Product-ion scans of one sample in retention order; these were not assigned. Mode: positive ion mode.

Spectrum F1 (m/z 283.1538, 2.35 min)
strong (>30%): 283.1506
medium (5-30%): 247.1322 251.0833 265.1395
weak (<5%): 99.0534 149.0933 153.0972 159.0797 161.0999 179.0633 187.0652 189.0912 199.0244 199.1136 201.1283 217.1193 225.1107 249.1543 266.1471 267.1145 267.1783 281.1370

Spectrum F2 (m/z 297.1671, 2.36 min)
strong (>30%): 297.1674
medium (5-30%): 107.0502 131.0499 149.0590 181.0474 191.1033 245.1185 295.1581
weak (<5%): 144.0575 145.0512 159.0817 199.1049 204.0740 206.0687 221.0722 237.0316 237.1064 245.1494 254.0672 258.1571 263.1410 281.1454

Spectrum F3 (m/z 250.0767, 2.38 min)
strong (>30%): 107.0463 193.0619 250.0774
medium (5-30%): 98.9763 115.0374 128.0224 131.0539 133.0490 158.9995 185.0505 189.0910 191.1062 196.0761 201.0019 203.1467 205.0520 219.0144 231.1185 233.1260 234.1709 235.0659 237.0293

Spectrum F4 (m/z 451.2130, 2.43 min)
strong (>30%): 451.2142
medium (5-30%): 207.0987 267.1569 275.1192 278.1055 279.1173 393.2097 449.2357
weak (<5%): 85.0281 104.1049 119.0507 167.1056 186.1047 225.0990 227.0804 265.0978 265.1433 266.1482 300.1651 347.0937 347.1480 449.2738

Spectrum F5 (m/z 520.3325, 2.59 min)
strong (>30%): 89.0594 133.0867 503.3071 520.3355
medium (5-30%): 177.1118 219.1006 221.1372 265.1485 504.3067 505.3100
weak (<5%): 87.0446 189.0925 191.1076 237.1166 291.1193 295.1458 309.1901 397.2525 459.2874 517.2175

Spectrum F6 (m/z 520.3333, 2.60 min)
strong (>30%): 133.0853 503.3060 520.3341
medium (5-30%): 89.0592 177.1115 219.1016 221.1379 504.3097 505.3097
weak (<5%): 265.1659

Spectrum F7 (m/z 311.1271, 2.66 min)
strong (>30%): 237.0900 293.1181 309.1638
medium (5-30%): 121.0993 149.0946 151.0373 165.1250 181.0590 193.0787 199.0742 204.1523 207.0956 209.1153 211.0760 219.0811 225.0921 238.0959 275.1006 291.1901 294.1313 295.1381 309.1302

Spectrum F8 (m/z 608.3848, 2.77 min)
strong (>30%): 591.3589 608.3865
medium (5-30%): 89.0600 133.0844 177.1116 267.1534 592.3652
weak (<5%): 181.0497 221.1378 309.1858 310.1922 363.1361 365.1520 365.1966 367.2049 459.2810 547.3227 593.3656

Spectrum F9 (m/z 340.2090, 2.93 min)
strong (>30%): 89.0602 124.0798 133.0847 177.1114
medium (5-30%): 80.0553 87.0421 90.0623 102.0674 121.1033 139.0690 146.0926 155.0978 156.1006 162.0651 164.1069 167.0694 178.1136 181.0772 192.0212 201.0321 201.1234 221.1389

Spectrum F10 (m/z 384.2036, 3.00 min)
strong (>30%): 384.2022
medium (5-30%): 133.0840 223.1681 382.1938
weak (<5%): 89.0516 109.0658 129.0541 134.0463 147.0791 165.0531 166.0917 188.1018 211.0882 221.1536 233.1537 321.1274 348.1949 349.1886 365.1917 367.2021 381.6982 382.2289

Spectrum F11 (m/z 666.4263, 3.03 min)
strong (>30%): 666.4300
medium (5-30%): 87.0463 133.0851 147.0585 147.0972 299.0525 325.1645 325.1994 335.1453 337.1295 339.1789 351.1473 351.1807 367.2054 381.2004 394.1566 423.1986 611.2326 649.2679 649.3998 650.3998 664.3497

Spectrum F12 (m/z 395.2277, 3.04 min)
strong (>30%): 89.0602 133.0862 144.0759 166.0907 177.1129 188.1027
medium (5-30%): 80.0543 102.0668 124.0832 134.0851 155.0975 195.1189 199.1238 210.1136 221.1386 232.1274 243.1496 262.1533 265.1691 393.1922 393.2280
weak (<5%): 153.0967

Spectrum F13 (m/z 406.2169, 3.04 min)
strong (>30%): 406.2167
medium (5-30%): 133.0854 403.7088 404.2109
weak (<5%): 89.0605 134.0883 144.0739 166.0889 177.1115 188.1049 210.1110 232.1260 277.0960 298.6730 305.1661 321.1210 351.7025 364.0603 369.2247 395.2293 395.7307 403.2108

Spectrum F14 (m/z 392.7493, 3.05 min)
strong (>30%): 89.0593 133.0851 144.0753 166.0901 177.1113 188.1017 262.1544
medium (5-30%): 80.0540 90.0659 137.0896 155.1006 183.1012 199.1275 210.1158 221.1381 243.1470 263.1556 265.1628 353.2235 384.2387 391.1699 391.2002

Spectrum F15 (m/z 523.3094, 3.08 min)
strong (>30%): 523.3104
medium (5-30%): 281.1371
weak (<5%): 116.0457 151.0444 153.0130 167.0698 193.0589 207.1277 211.1134 211.1369 242.1523 259.1575 301.1033 328.1264 396.1080 413.2703 429.1454 443.2047 461.2409 514.4871 520.7755 521.2856

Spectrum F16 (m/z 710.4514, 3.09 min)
strong (>30%): 353.2340 710.4506
medium (5-30%): 88.0472 89.0584 133.0886 177.1120 181.0515 184.0712 212.9746 232.0696 271.0930 325.2033 337.1915 347.1735 365.1907 367.2133 369.1963 381.2050 411.1915 423.2017 453.2038 693.4255

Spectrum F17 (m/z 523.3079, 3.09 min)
strong (>30%): 523.3096
medium (5-30%): 521.2239 521.2829
weak (<5%): 133.0250 167.0715 184.0787 185.0786 199.0614 267.1118 282.1336 335.1076 351.1817 358.1732 365.1880 376.6845 384.1586 441.6951 477.2039 498.4906 504.6166 505.2437 508.2955

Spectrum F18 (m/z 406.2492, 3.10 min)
strong (>30%): 89.0594 133.0851 177.1123
medium (5-30%): 80.0544 102.0667 111.0728 124.0807 146.0924 155.0987 164.1034 199.1244 221.1358
weak (<5%): 87.0432 90.0642 131.0693 134.0892 168.1052 175.0938 178.1155 243.1553 283.1739 387.1442

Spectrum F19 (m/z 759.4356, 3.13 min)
strong (>30%): 759.4354
weak (<5%): 133.0853 181.0519 325.1917 331.9668 337.1016 337.1940 339.1751 347.0673 351.1237 355.1420 368.1204 405.1868 407.2064 410.1529 422.9779 521.1861 523.1671 552.2012 677.9373 739.9510 757.4100

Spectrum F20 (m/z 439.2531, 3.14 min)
strong (>30%): 89.0594 133.0844 144.0777 166.0887 177.1119 188.1035 210.1158
medium (5-30%): 90.0604 102.0670 117.0921 124.0798 155.0980 175.0956 199.1260 221.1368 232.1285 243.1527 254.1398 265.1620 428.2544 437.2126 437.2497

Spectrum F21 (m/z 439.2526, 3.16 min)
strong (>30%): 89.0599 133.0847 144.0772 166.0889 177.1112 188.1038 210.1141 221.1369
medium (5-30%): 155.0993 199.1269 223.0968 232.1265 243.1514 249.1089 254.1431 264.1498 265.1659 287.1665 423.1992 437.2255 437.2585 439.2565

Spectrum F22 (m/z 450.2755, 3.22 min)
strong (>30%): 89.0602 133.0842 155.1010 177.1140 199.1205 221.1388
medium (5-30%): 80.0530 99.0461 102.0673 124.0814 131.0666 145.0520 146.0929 154.1060 175.0806 179.1077 204.1377 232.0668 249.0010 325.0789 433.2184 448.2391

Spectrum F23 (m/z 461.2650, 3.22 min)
strong (>30%): 89.0581 133.0841 144.0773 166.0878 177.1123 188.1034
medium (5-30%): 107.0781 127.0388 175.0937 181.0904 208.1352 210.1180 221.1358 232.1286 251.1596 254.1405 261.1315 266.1353 309.1734 412.1834 459.2330 461.2601

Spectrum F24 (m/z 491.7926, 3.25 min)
strong (>30%): 89.0596 133.0867 144.0773 166.0898 177.1103 232.1276 483.2753 483.7877
medium (5-30%): 134.0888 188.1044 197.1114 210.1179 221.1366 236.0466 254.1407 267.1236 279.1004 461.2638 475.2128 481.3764 484.2809 489.2263

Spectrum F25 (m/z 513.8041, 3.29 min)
strong (>30%): 89.0585 133.0853 177.1080 188.1049 210.1154 211.1693 221.1384 254.1420 505.2848 505.7903 511.2881 513.8009
medium (5-30%): 134.0912 143.1018 147.0325 166.0886 209.1559 222.0919 232.1272 265.1663 494.3027 511.3334

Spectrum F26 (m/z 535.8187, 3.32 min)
strong (>30%): 89.0595 133.0849 177.1096 188.1035 232.1261 527.3029 527.8069 535.8149
medium (5-30%): 134.0881 144.0747 151.0354 166.0934 210.1162 221.1369 241.0682 254.1377 289.0819 349.1702 516.8059 524.8240 528.3074 533.2773

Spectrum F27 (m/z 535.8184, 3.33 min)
strong (>30%): 89.0574 133.0857 166.0900 177.1117 188.1040 232.1286 276.1558 527.3040 527.8004 528.3116 533.3002
medium (5-30%): 144.0777 210.1115 221.1390 254.1425 262.1298 265.1271 320.1798 487.1413 524.8351 533.8472 534.2961

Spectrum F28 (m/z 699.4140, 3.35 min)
strong (>30%): 699.4160
medium (5-30%): 181.0474
weak (<5%): 89.0613 123.0812 199.0580 219.0981 272.0988 287.1469 309.1213 343.1004 351.2144 363.1797 365.1815 371.1711 433.1833 455.2206 471.2072 625.1389 641.3305 696.3508 697.2501 697.3943

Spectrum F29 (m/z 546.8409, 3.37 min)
strong (>30%): 89.0603 133.0846 177.1132 188.1019 221.1376 232.1261
medium (5-30%): 102.0682 124.0802 137.0592 144.0761 166.0888 199.1236 210.1125 243.1509 289.1342 309.1837 319.1581 403.2133 419.1110 545.1955 545.2958 546.8380

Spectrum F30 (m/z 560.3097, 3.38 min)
strong (>30%): 560.3086
medium (5-30%): 89.0582 133.0870 177.1158 557.3003 557.8073
weak (<5%): 119.0903 144.0758 151.0373 181.0502 188.1073 210.1103 221.1285 233.1400 311.1826 361.2343 363.1741 388.1895 549.3304 557.8448 558.2805 558.3347

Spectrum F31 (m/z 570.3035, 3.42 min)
strong (>30%): 184.0733 570.3036
medium (5-30%): 89.0619 133.0849 177.1113 185.0765 188.1049 210.1124 567.3096 568.2896 568.3227
weak (<5%): 86.0963 124.9989 166.0894 199.1269 217.0813 221.1404 231.1371 287.1815 325.1530 351.2136 363.1432

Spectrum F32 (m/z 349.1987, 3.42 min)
strong (>30%): 349.1988
weak (<5%): 121.0621 121.1029 124.0825 125.0943 160.1133 169.0858 233.1418 240.0694 246.9741 249.1354 275.1706 291.1491 294.2125 295.1927 300.0542 312.1708 313.1653 314.1637 331.1801 333.2055 347.1827

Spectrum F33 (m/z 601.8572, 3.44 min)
strong (>30%): 133.0846 177.1113 593.3490 593.8533 601.8574
medium (5-30%): 89.0590 122.0644 144.0742 166.0886 188.1051 199.1203 210.1177 221.1380 232.1306 243.1465 265.1710 349.1656 590.8787 591.3732 591.8737 599.3799 599.8827

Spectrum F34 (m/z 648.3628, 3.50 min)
strong (>30%): 648.3605
medium (5-30%): 89.0591 133.0851 177.1097 637.3732 637.8686 645.3538 645.8746 646.3811
weak (<5%): 131.0683 134.0911 144.0719 178.1160 207.0636 210.1174 232.1278 263.1440 276.1534 298.1666 349.1989 461.1223 646.8503

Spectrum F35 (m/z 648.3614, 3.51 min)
strong (>30%): 648.3627
medium (5-30%): 89.0592 133.0847 232.1287 465.2502 637.3688 638.3719 645.3405 645.8777 646.3824
weak (<5%): 80.0556 123.0782 177.1112 188.1027 221.1381 229.1414 276.1532 307.1907 337.1143 351.2156 365.1830 637.8499

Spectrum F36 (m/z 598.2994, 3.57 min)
strong (>30%): 184.0717 598.2972
medium (5-30%): 124.9979 133.0843 185.0792 595.3669 596.3598
weak (<5%): 596.2946

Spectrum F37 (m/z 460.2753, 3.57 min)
strong (>30%): 89.0608 133.0871 166.0866 177.1116 188.1006 210.1159
medium (5-30%): 80.0542 93.0687 102.0660 137.0566 144.0753 151.0797 158.0882 178.1181 195.1235 221.1325 232.1305 263.1310 283.1660 295.1317 349.1857 373.1880

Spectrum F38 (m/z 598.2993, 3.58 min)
strong (>30%): 184.0728 598.2993
medium (5-30%): 185.0755 595.3660 596.3244
weak (<5%): 124.9987 595.3015 596.3672

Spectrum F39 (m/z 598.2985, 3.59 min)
strong (>30%): 184.0722 598.2996
medium (5-30%): 185.0763 595.3530 596.3349
weak (<5%): 125.0012 595.2675 596.3966

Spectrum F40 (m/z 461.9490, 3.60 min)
strong (>30%): 89.0595 102.0671 124.0806 133.0843 177.1143
medium (5-30%): 80.0534 87.0446 99.0421 109.0550 117.0903 137.0930 143.1075 146.0921 147.0796 155.0998 199.1232 207.1265 221.1508 237.1575 243.1469 327.1694 367.2228

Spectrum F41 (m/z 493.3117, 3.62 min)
strong (>30%): 89.0592 133.0839 155.0985 177.1112 491.2583
medium (5-30%): 80.0528 87.0473 102.0671 103.0742 124.0789 146.0920 164.1085 166.0916 168.1077 188.1000 199.1266 215.1212 220.1170 221.1400 232.1158 345.1863 461.2507

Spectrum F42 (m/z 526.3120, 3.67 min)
strong (>30%): 89.0612 133.0838 166.0906 177.1052 188.1004 221.1370 523.2871 524.2875
medium (5-30%): 102.0737 144.0771 146.0912 155.0973 173.0961 195.1090 210.1156 251.1650 254.1419 261.1623 318.1469 493.2797 517.2501 520.9593

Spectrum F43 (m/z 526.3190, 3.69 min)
strong (>30%): 89.0589 133.0842 177.1115 199.1226 221.1369
medium (5-30%): 102.0697 144.0773 146.0939 155.1012 171.0950 175.0962 210.1149 219.1244 225.1609 230.1534 264.0714 345.1264 393.2146 449.2289 523.2487 523.3398 524.2986

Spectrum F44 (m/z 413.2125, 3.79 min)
strong (>30%): 413.2130
medium (5-30%): 81.0666 149.0979 163.1118 167.1050 185.1276 199.1132 251.1617 393.2206 411.2222 411.2765
weak (<5%): 143.1040 147.0361 159.0769 179.0004 195.1304 205.1150 310.0818 336.1714 379.2000 393.1997 411.1596

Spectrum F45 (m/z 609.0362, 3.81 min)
strong (>30%): 89.0601 124.0792 133.0846 155.0978 177.1106 221.1377
medium (5-30%): 80.0559 87.0429 102.0681 117.0922 146.0937 168.1072 178.1135 188.1011 199.1241 210.1170 217.1053 233.0720 279.8213 297.1082 309.1871 607.3019

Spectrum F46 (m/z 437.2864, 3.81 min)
strong (>30%): 437.2870
medium (5-30%): 417.2614 435.2411 435.2688
weak (<5%): 81.0556 89.0584 144.0753 151.1122 166.0947 167.1015 209.1153 219.0730 301.0578 348.9998 362.1370 377.2362 378.6560 390.1056 403.2491 417.2174 419.2741 420.2852

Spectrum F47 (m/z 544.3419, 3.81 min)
strong (>30%): 89.0607 125.0950 133.0878 542.3407
medium (5-30%): 117.0897 131.0909 147.1037 155.1051 177.1119 217.1288 222.8629 228.9115 263.1260 290.1794 315.1081 346.1665 455.1252 475.7521 498.4904 528.2586 541.8085 541.8718

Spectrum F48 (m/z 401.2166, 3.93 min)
strong (>30%): 115.9599 133.9686 356.9965 366.9988 377.0003 378.0021 401.2221
medium (5-30%): 111.0810 113.9651 171.0986 246.1064 267.1064 277.1198 293.2103 335.9909 336.9904 345.9934 346.9860 347.9926 357.9893 368.0000 399.2377

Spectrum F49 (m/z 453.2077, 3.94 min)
strong (>30%): 451.2650 453.2097
medium (5-30%): 309.1716 450.2542
weak (<5%): 89.0604 109.0667 147.1133 149.0567 153.1033 160.0481 190.1191 201.0884 252.1344 263.1607 285.0234 335.1799 351.2141 391.7451 405.2109 415.2236 433.2557 437.2815

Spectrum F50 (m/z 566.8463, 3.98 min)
strong (>30%): 89.0599 124.0797 133.0868 146.0921 155.0983 177.1107 199.1275 565.3004
medium (5-30%): 87.0454 102.0687 115.0741 144.0770 167.0720 212.1320 221.1365 243.1463 301.1095 301.8413 323.1410 563.3491 564.3113 564.3506

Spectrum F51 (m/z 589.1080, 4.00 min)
strong (>30%): 89.0601 124.0803 133.0858 155.0971 168.1091 177.1122 221.1404
medium (5-30%): 80.0521 102.0684 146.0880 166.0883 190.1180 199.1272 229.1362 243.1605 245.1333 251.0908 277.1051 421.2399 547.3046 558.0169 586.0527

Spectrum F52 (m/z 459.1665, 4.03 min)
strong (>30%): 261.0412 443.2628 459.1705
medium (5-30%): 83.0472 89.0564 91.0520 133.0835 143.1056 162.0553 163.1098 191.1390 197.1153 209.1143 217.1441 225.0180 245.1375 279.0500 287.0632 290.0697 342.1696 456.2259 457.1641

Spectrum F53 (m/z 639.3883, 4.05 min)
strong (>30%): 89.0585 133.0853 177.1083 199.1307 256.1703 637.3876
medium (5-30%): 102.0680 124.0792 146.0925 166.0954 189.0432 211.1208 232.1292 243.1520 343.0879 374.8976 435.7571 464.6650 602.0125 636.3456 636.3736 636.8956

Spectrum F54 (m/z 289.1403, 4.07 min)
strong (>30%): 289.1377
medium (5-30%): 107.0501 111.9916 119.0891 164.0859 183.9752 189.0815 189.1220 191.0296 213.1307 235.1811 236.0725 246.1127 249.0008 250.0565 251.1242 259.1453 262.0918 267.1305 269.2189 273.1483 273.1912

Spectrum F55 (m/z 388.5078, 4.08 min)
strong (>30%): 87.0447 126.1011 133.0837 133.9691 134.0936 143.0784 145.0965 183.1446 189.0742 195.1201 195.9466 209.1300 215.1087 218.1266 233.1230 245.0478 292.1052 301.0666 354.2100 369.2562 382.6552 386.7133

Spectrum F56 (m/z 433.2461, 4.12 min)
strong (>30%): 125.0952 227.1275 245.1384 415.2333
medium (5-30%): 97.1020 153.0916 171.1006 189.1105 228.1284 246.1406 397.2212 398.2239 416.2366
weak (<5%): 83.0870 143.1047 431.2101

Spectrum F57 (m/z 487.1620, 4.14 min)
strong (>30%): 243.0306 261.0419 487.1617
medium (5-30%): 89.0576 101.0590 125.0926 171.0995 225.0230 226.0240 227.1252 245.0302 245.1374 259.0476 262.0421 279.1675 287.0513 299.0597 317.0648 433.2676 469.1448 471.2556 485.2676

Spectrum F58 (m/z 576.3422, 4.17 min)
strong (>30%): 89.0609 95.0870 102.0666 133.0853 161.1302 171.1141 177.1138 193.1211 209.0766 210.1014 217.1314 227.0580 243.0373 265.1401 280.1621 307.1839 308.1908 355.2085 503.2585 541.3339 561.3469 573.3224

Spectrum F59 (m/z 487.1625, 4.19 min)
strong (>30%): 227.1271 243.0298 261.0407 469.1546 487.1613
medium (5-30%): 125.0991 225.0214 245.1382 262.0445 269.0490 279.0586 287.0611 299.0569 301.1622 317.0640 467.1501 470.1495 471.1524 471.2590 485.1593
weak (<5%): 155.1027 187.0009

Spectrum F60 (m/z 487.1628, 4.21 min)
strong (>30%): 227.1284 261.0397 469.1524 487.1637
medium (5-30%): 89.0602 153.1017 171.1022 175.1090 182.1198 243.0311 245.1401 259.0296 262.0444 281.0495 283.1526 299.0539 301.1579 317.0644 413.1200 451.2468 470.1535 471.2642

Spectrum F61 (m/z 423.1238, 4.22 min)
strong (>30%): 285.0232 421.2572 423.1272
medium (5-30%): 89.0552 123.0398 135.1167 139.1091 156.0115 166.0828 207.1020 235.1318 283.0588 285.0665 287.0198 295.1956 301.0699 307.0846 349.1490 349.1865 359.2102 407.2352 421.2165

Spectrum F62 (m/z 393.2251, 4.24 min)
strong (>30%): 393.2205
medium (5-30%): 127.1087 139.0782 141.0911 145.0726 147.0724 161.0956 169.9634 181.0825 183.1060 187.1028 207.1466 219.0672 229.0674 233.1148 237.1445 245.0302 295.2275 333.2023 338.2015 391.2058 391.2421

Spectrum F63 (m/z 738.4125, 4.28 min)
strong (>30%): 184.0725 738.4201
medium (5-30%): 141.0965 177.1141 217.0961 379.1738 391.2479 401.1830 413.2218 423.1822 510.5601 537.4133 566.2686 573.2451 602.9070 651.0802 660.0647 723.2441 734.9316 735.4188 736.3983 736.4634
